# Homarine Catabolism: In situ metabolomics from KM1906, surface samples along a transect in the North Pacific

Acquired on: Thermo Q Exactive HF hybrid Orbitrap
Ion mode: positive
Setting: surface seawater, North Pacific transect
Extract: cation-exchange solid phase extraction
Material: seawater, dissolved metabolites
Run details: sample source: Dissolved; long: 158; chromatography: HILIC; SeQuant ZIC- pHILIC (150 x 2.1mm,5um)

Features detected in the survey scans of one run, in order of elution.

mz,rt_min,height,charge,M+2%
304.248,21.46,1.9e4,-,-
453.903,21.46,1.5e4,-,-
123.117,21.47,2.9e4,-,-
227.236,21.47,2.0e4,-,-
274.944,21.49,3.1e4,-,-
159.065,21.49,2.0e4,-,-
143.107,21.49,1.7e4,-,-
198.149,21.53,1.9e4,-,-
395.920,21.55,1.7e4,-,-
108.056,21.55,1.7e4,-,-
344.893,21.56,1.8e4,-,-
232.115,21.56,1.7e4,-,-
122.060,21.56,1.7e4,-,-
242.908,21.58,4.1e4,-,-
219.983,21.58,3.0e4,-,-
180.940,21.58,1.7e4,-,-
165.068,21.61,1.7e4,-,-
537.863,21.63,1.8e4,-,-
174.113,21.63,1.7e4,-,-
186.149,21.63,1.6e4,-,-
134.064,21.67,2.1e4,-,-
217.950,21.67,1.6e4,-,-
250.051,21.69,3.0e4,-,-
124.041,21.70,3.2e4,-,-
340.916,21.70,2.3e4,-,-
460.825,21.70,1.6e4,-,-
334.961,21.70,1.5e4,-,-
297.960,21.72,6.8e4,-,-
440.876,21.72,2.8e4,-,-
246.099,21.72,2.4e4,-,-
110.060,21.72,1.8e4,-,-
544.807,21.72,1.7e4,-,-
144.043,21.72,1.5e4,-,-
140.107,21.72,1.5e4,-,-
380.859,21.74,1.6e4,-,-
179.064,21.74,1.5e4,-,-
462.147,21.75,1.9e4,-,-
210.196,21.77,1.7e4,-,-
420.332,21.78,7.5e4,-,-
492.325,21.78,4.0e4,-,-
105.034,21.78,2.0e4,-,-
304.176,21.78,2.0e4,-,-
183.102,21.78,1.9e4,-,-
150.027,21.80,3.8e4,-,-
164.136,21.80,2.0e4,-,-
188.128,21.80,1.8e4,-,-
227.237,21.80,1.7e4,-,-
340.268,21.80,1.7e4,-,-
126.066,21.81,5.5e4,-,-
104.107,21.81,4.9e4,-,-
136.062,21.81,4.6e4,-,-
324.077,21.81,4.4e4,-,-
416.374,21.81,4.3e4,-,-
156.991,21.81,3.9e4,-,-
107.967,21.81,2.9e4,-,-
167.154,21.81,2.9e4,-,-
125.108,21.81,2.4e4,-,-
265.178,21.81,2.4e4,-,-
172.116,21.81,2.0e4,-,-
186.197,21.81,1.6e4,-,-
126.053,21.81,1.5e4,-,-
214.255,21.83,1.7e4,-,-
204.913,21.83,1.5e4,-,-
402.883,21.84,3.3e4,-,-
218.896,21.86,2.5e4,-,-
277.099,21.88,3.6e4,-,-
124.042,21.88,2.8e4,-,-
434.870,21.88,1.7e4,-,-
174.131,21.88,1.5e4,-,-
87.067,21.88,1.5e4,-,-
502.879,21.88,1.5e4,-,-
202.933,21.89,3.5e4,-,-
358.919,21.89,3.5e4,-,-
374.858,21.89,3.0e4,-,-
522.825,21.89,2.5e4,-,-
290.884,21.89,2.3e4,-,-
620.846,21.89,2.1e4,-,-
122.097,21.89,1.9e4,-,-
280.911,21.89,1.8e4,-,-
172.133,21.89,1.6e4,-,-
296.926,21.91,4.6e4,-,-
378.875,21.91,3.0e4,-,-
123.117,21.91,2.5e4,-,-
130.958,21.91,2.3e4,-,-
143.154,21.91,2.0e4,-,-
444.848,21.91,2.0e4,-,-
362.899,21.91,2.0e4,-,-
458.887,21.91,1.9e4,-,-
86.097,21.91,1.8e4,-,-
171.102,21.91,1.7e4,-,-
414.850,21.91,1.7e4,-,-
314.887,21.91,1.7e4,-,-
358.880,21.91,1.5e4,-,-
300.923,21.91,1.5e4,-,-
212.936,21.92,3.8e4,-,-
140.972,21.92,2.0e4,-,-
208.939,21.94,2.8e4,-,-
106.972,21.94,2.6e4,-,-
375.903,21.94,2.1e4,-,-
